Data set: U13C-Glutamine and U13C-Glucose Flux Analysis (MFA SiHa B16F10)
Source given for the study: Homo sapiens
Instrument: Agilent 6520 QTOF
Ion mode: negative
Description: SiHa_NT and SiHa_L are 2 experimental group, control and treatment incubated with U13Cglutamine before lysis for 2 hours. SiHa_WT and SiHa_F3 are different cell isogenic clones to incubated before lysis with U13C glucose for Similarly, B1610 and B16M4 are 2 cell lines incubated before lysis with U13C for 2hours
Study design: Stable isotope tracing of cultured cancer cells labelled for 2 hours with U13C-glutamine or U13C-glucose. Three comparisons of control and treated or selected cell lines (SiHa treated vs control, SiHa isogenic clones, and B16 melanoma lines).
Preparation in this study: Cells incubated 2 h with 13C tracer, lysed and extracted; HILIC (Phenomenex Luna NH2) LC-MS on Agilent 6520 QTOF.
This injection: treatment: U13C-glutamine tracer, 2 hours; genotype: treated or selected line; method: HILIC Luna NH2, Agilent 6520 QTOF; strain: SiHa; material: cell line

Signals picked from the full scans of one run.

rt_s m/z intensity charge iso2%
22 443.132 1.0e3 - -
24 334.143 1.0e3 - -
25 286.912 1.7e3 - -
26 194.937 2.5e3 - -
27 194.929 2.5e3 - -
27 174.059 1.7e3 - -
28 234.921 1.3e3 - -
29 380.907 1.8e3 - -
29 358.881 1.1e3 - -
30 312.986 1.4e3 - -
32 210.925 2.5e3 - -
32 297.027 1.5e3 - -
32 294.890 1.1e3 - -
33 253.022 2.2e3 - -
33 311.903 1.0e3 - -
33 334.140 9.9e2 - -
36 439.878 1.0e3 - -
40 194.935 2.7e3 - -
40 286.910 1.8e3 - -
40 272.883 1.0e3 - -
41 306.075 1.1e3 - -
41 195.033 1.1e3 - -
41 297.030 1.1e3 - -
43 249.028 1.9e3 - -
43 270.881 1.3e3 - -
44 191.020 1.2e3 - -
46 297.026 1.3e3 - -
46 171.138 1.3e3 - -
46 286.100 1.0e3 - -
48 442.134 1.3e3 - -
49 599.232 1.7e3 - -
49 259.920 1.5e3 - -
49 465.152 1.4e3 - -
52 143.110 1.0e3 - -
53 210.926 2.4e3 - -
55 254.906 1.3e3 - -
58 443.128 1.4e3 - -
58 286.098 1.2e3 - -
58 334.143 1.2e3 - -
59 465.164 1.7e3 - -
59 474.840 1.4e3 - -
59 958.972 1.1e3 - -
60 330.917 1.4e3 - -
60 314.904 1.0e3 - -
62 370.867 1.3e3 - -
63 599.234 1.5e3 - -
63 286.102 9.7e2 - -
66 439.874 1.3e3 - -
69 195.035 1.2e3 - -
69 358.879 1.2e3 - -
69 379.908 1.1e3 - -
70 209.068 1.4e3 - -
70 261.057 1.2e3 - -
73 270.881 1.4e3 - -
74 194.936 2.7e3 1 -
74 312.984 1.4e3 - -
74 260.919 1.2e3 - -
76 138.938 1.1e3 - -
77 249.032 2.2e3 - -
77 174.058 1.6e3 - -
78 297.029 1.3e3 - -
78 137.936 9.8e2 - -
79 235.181 1.2e3 - -
81 312.986 1.2e3 - -
81 168.963 1.1e3 - -
82 286.102 1.0e3 - -
83 465.157 1.7e3 - -
85 208.070 3.0e3 - -
87 312.906 2.3e3 - -
88 406.159 1.9e3 - -
89 465.161 1.7e3 - -
90 327.026 1.1e3 - -
92 272.099 1.4e3 - -
92 290.061 1.1e3 - -
94 261.057 1.3e3 - -
95 330.916 1.5e3 1 -
95 254.905 1.2e3 - -
96 274.052 9.6e2 - -
98 209.068 1.5e3 - -
98 294.887 1.2e3 - -
98 442.130 1.1e3 - -
100 259.920 1.4e3 - -
100 379.908 9.9e2 - -
101 325.031 1.9e3 - -
101 209.069 1.4e3 - -
103 599.231 1.6e3 - -
103 352.857 1.5e3 - -
103 212.076 1.0e3 - -
104 202.054 1.2e3 - -
104 198.955 1.1e3 - -
105 270.879 1.3e3 - -
105 286.103 1.1e3 - -
106 192.069 1.2e3 - -
106 260.917 1.1e3 - -
109 332.269 1.7e3 - -
110 272.102 1.5e3 - -
111 380.905 2.2e3 - -
112 235.180 1.3e3 - -
112 358.878 1.0e3 - -
113 367.243 1.4e3 - -
113 297.027 1.3e3 - -
113 442.136 1.0e3 - -
114 274.883 1.0e3 - -
115 334.143 1.3e3 - -
117 277.118 1.1e3 - -
120 255.233 2.4e3 - -
120 177.042 2.3e3 - -
120 353.139 1.1e3 - -
121 417.072 2.6e3 - -
121 261.056 1.5e3 - -
121 304.063 1.1e3 - -
121 329.095 1.1e3 - -
122 274.053 1.7e3 - -
122 261.059 1.5e3 - -
123 234.923 1.6e3 - -
123 261.124 1.1e3 - -
123 138.938 1.1e3 - -
123 288.070 1.0e3 - -
124 233.046 1.9e3 - -
124 291.100 1.5e3 - -
124 277.121 1.3e3 - -
124 191.019 1.1e3 - -
124 474.844 9.6e2 - -
125 286.911 3.1e3 - -
125 177.040 2.2e3 - -
125 432.257 1.2e3 - -
126 325.026 2.7e3 - -
126 306.075 1.6e3 - -
126 209.072 1.3e3 - -
126 361.188 1.2e3 - -
126 339.035 1.2e3 - -
127 192.069 1.6e3 - -
127 327.026 1.1e3 - -
127 290.065 9.9e2 - -
128 174.059 2.0e3 - -
128 288.909 1.8e3 - -
129 248.044 1.3e3 - -
129 120.039 1.3e3 - -
129 254.959 1.2e3 - -
130 156.946 3.1e3 - -
130 345.090 1.7e3 - -
130 377.187 1.0e3 - -
131 253.020 2.5e3 - -
131 432.264 1.2e3 - -
131 416.269 1.0e3 - -
132 343.171 1.8e3 - -
132 233.922 1.7e3 - -
133 289.079 2.0e3 - -
133 474.234 1.3e3 - -
133 261.127 1.1e3 - -
134 234.920 1.3e3 - -
134 219.174 1.2e3 - -
134 288.066 1.2e3 - -
134 195.035 1.1e3 - -
135 194.937 3.1e3 - -
138 318.149 1.4e3 - -
138 176.929 1.1e3 - -
138 192.903 1.1e3 - -
139 176.982 1.5e3 - -
139 334.145 1.4e3 - -
139 150.935 1.2e3 - -
139 291.104 1.2e3 - -
142 168.962 1.3e3 - -
143 254.906 1.4e3 - -
145 389.307 2.3e3 - -
145 134.973 1.0e3 - -
147 635.209 1.2e3 1 63
147 405.299 1.1e3 - -
147 794.308 1.1e3 - -
148 313.078 1.8e3 1 -
148 677.544 1.7e3 1 51
148 479.176 1.5e3 - -
148 701.591 1.3e3 1 -
148 673.249 1.1e3 1 -
148 727.988 9.8e2 - -
149 165.041 2.0e3 - -
149 297.035 1.1e3 - -
149 477.349 1.1e3 - -
150 367.243 2.3e3 - -
150 239.060 2.2e3 - -
150 223.029 1.9e3 - -
150 793.309 1.4e3 - -
150 581.363 1.4e3 - -
150 967.999 1.2e3 - -
151 465.161 2.6e3 - -
151 443.129 2.5e3 1 -
151 325.032 2.0e3 - -
151 249.033 1.9e3 - -
151 143.107 1.3e3 - -
151 587.323 1.1e3 - -
151 257.922 1.1e3 - -
151 566.375 1.0e3 - -
151 369.242 1.0e3 - -
152 235.180 2.5e3 - -
152 93.035 2.0e3 - -
152 212.078 1.3e3 - -
152 540.350 1.1e3 - -
153 409.240 2.0e3 1 -
153 265.155 1.3e3 - -
153 492.340 1.2e3 - -
153 566.368 1.1e3 - -
154 272.104 2.1e3 - -
154 552.334 1.5e3 1 -
154 581.356 1.4e3 - -
154 940.000 1.1e3 - -
155 556.327 2.9e3 - -
155 281.248 1.2e3 - -
155 568.362 1.1e3 - -
155 958.972 1.0e3 - -
156 994.936 1.3e3 - -
157 134.047 1.6e3 - -
157 944.942 1.2e3 - -
159 257.925 1.6e3 - -
160 997.013 2.2e3 - -
160 174.058 1.6e3 - -
160 261.060 1.2e3 - -
160 290.060 1.1e3 - -
160 314.898 9.9e2 - -
162 380.904 1.8e3 - -
163 259.921 1.1e3 - -
164 263.007 2.4e3 - -
164 489.279 1.5e3 - -
164 312.905 1.3e3 - -
164 176.929 1.1e3 - -
165 330.916 1.2e3 - -
166 440.872 1.7e3 1 -
167 865.501 2.6e3 1 -
167 335.901 2.4e3 - -
167 255.085 1.0e3 - -
169 233.924 1.1e3 - -
171 473.281 2.3e3 - -
173 176.983 1.3e3 - -
173 352.855 1.1e3 - -
173 337.206 1.0e3 - -
174 112.051 9.7e2 - -
175 194.938 1.9e3 - -
175 639.267 1.3e3 - -
175 867.516 1.1e3 - -
176 791.486 1.3e3 1 -
176 588.437 1.2e3 - -
177 735.536 2.7e3 1 -
177 614.454 1.3e3 - -
177 293.889 1.0e3 - -
178 817.502 1.3e3 1 -
178 291.098 1.0e3 - -
179 502.291 1.0e3 - -
179 297.031 9.7e2 - -
180 293.178 2.8e3 - -
180 429.079 2.3e3 1 -
180 309.175 1.4e3 - -
180 463.288 1.1e3 - -
181 464.312 1.6e3 - -
181 462.300 1.4e3 - -
181 397.225 1.1e3 - -
182 793.501 1.6e3 1 -
182 353.200 1.5e3 - -
182 233.048 1.4e3 - -
182 279.161 1.1e3 - -
183 845.532 1.2e3 - -
183 796.523 1.1e3 - -
183 409.240 1.1e3 - -
184 249.031 2.1e3 - -
184 210.923 1.7e3 - -
184 743.487 1.4e3 - -
184 479.294 1.3e3 - -
185 524.278 1.5e3 1 -
185 134.047 1.4e3 - -
185 769.505 1.4e3 - -
185 261.056 1.1e3 - -
185 274.880 1.1e3 - -
186 500.277 2.9e3 1 -
186 795.519 2.2e3 - -
186 492.345 2.0e3 - -
186 465.163 1.7e3 - -
186 272.101 1.3e3 - -
186 498.262 1.1e3 - -
186 286.104 9.9e2 - -
187 436.282 2.6e3 - -
187 467.301 1.4e3 - -
187 356.994 1.4e3 - -
187 297.028 1.3e3 - -
187 270.880 1.2e3 - -
187 340.200 1.1e3 - -
188 263.007 2.5e3 - -
188 480.307 2.5e3 - -
188 120.038 1.8e3 - -
188 749.546 1.3e3 1 -
189 263.099 1.7e3 - -
189 748.557 1.3e3 - -
189 291.094 9.9e2 - -
190 370.867 1.0e3 - -
190 358.880 9.7e2 - -
191 326.186 1.8e3 - -
191 233.046 1.5e3 - -
191 485.134 1.0e3 - -
192 352.858 1.5e3 - -
192 481.304 1.2e3 - -
192 452.279 1.1e3 - -
192 266.153 1.0e3 - -
192 450.263 9.7e2 - -
193 747.551 2.8e3 1 -
193 225.082 9.8e2 - -
194 797.539 2.8e3 1 -
194 234.923 1.1e3 - -
195 297.152 2.7e3 1 -
195 243.063 1.4e3 - -
195 442.135 1.1e3 - -
196 388.251 1.9e3 - -
196 465.160 1.6e3 - -
197 333.010 1.0e3 - -
198 223.101 2.2e3 - -
200 279.038 2.2e3 - -
200 291.100 1.1e3 - -
201 255.031 1.8e3 - -
202 860.609 1.2e3 1 -
202 261.058 1.1e3 - -
203 799.546 2.7e3 1 15
203 719.486 1.7e3 1 -
203 325.034 1.1e3 - -
204 332.267 1.1e3 - -
204 176.927 1.1e3 - -
205 198.954 1.3e3 - -
205 187.040 1.1e3 - -
205 442.140 1.1e3 - -
205 642.482 1.1e3 - -
205 212.076 9.8e2 - -
206 225.080 1.0e3 - -
207 333.277 1.1e3 - -
208 307.263 1.9e3 - -
208 255.035 1.8e3 - -
208 642.486 1.1e3 - -
208 442.132 1.1e3 - -
208 166.052 9.6e2 - -
209 687.541 2.1e3 1 -
209 737.530 2.0e3 1 40
209 192.069 1.4e3 - -
209 233.045 1.2e3 - -
209 210.920 1.2e3 - -
209 263.097 1.1e3 - -
210 360.010 3.1e3 - -
210 256.057 1.2e3 - -
210 334.143 1.1e3 - -
210 358.238 1.0e3 - -
211 443.127 1.6e3 - -
211 174.059 1.3e3 - -
211 201.023 1.0e3 - -
213 309.279 2.5e3 1 -
213 207.132 2.3e3 - -
213 194.937 1.6e3 - -
213 263.006 1.5e3 - -
213 308.188 1.3e3 - -
213 286.100 1.2e3 - -
213 256.061 1.0e3 - -
213 235.182 9.9e2 - -
214 331.266 2.8e3 - -
214 249.030 1.5e3 - -
214 293.889 1.0e3 - -
215 413.129 2.1e3 - -
215 377.237 2.0e3 - -
216 790.532 2.6e3 - -
216 230.995 1.7e3 - -
216 301.218 1.6e3 - -
216 310.901 1.3e3 - -
216 495.338 1.3e3 - -
216 736.512 1.3e3 - -
216 284.416 9.7e2 - -
217 363.016 2.4e3 - -
217 319.006 2.2e3 - -
217 301.214 1.7e3 - -
218 284.034 2.5e3 - -
218 400.118 1.3e3 - -
219 339.111 2.2e3 1 -
219 549.057 1.8e3 - -
219 461.308 1.1e3 - -
219 271.226 9.9e2 - -
220 267.231 1.5e3 - -
220 209.075 1.4e3 - -
220 791.529 1.3e3 1 -
220 233.039 1.2e3 - -
220 291.099 1.2e3 - -
220 381.248 1.0e3 - -
221 465.164 1.7e3 - -
221 267.234 1.5e3 - -
222 463.325 2.8e3 1 -
222 121.030 1.2e3 - -
222 800.545 1.1e3 1 -
223 464.324 1.1e3 - -
224 736.504 1.2e3 - -
224 134.047 1.1e3 - -
224 698.553 1.1e3 1 -
224 415.137 9.9e2 - -
225 467.310 1.7e3 - -
225 337.233 1.6e3 1 -
225 321.007 1.0e3 - -
226 319.007 1.9e3 - -
226 353.134 1.3e3 - -
226 801.555 1.0e3 - -
227 470.082 2.1e3 - -
227 838.559 1.7e3 1 -
227 251.202 1.2e3 - -
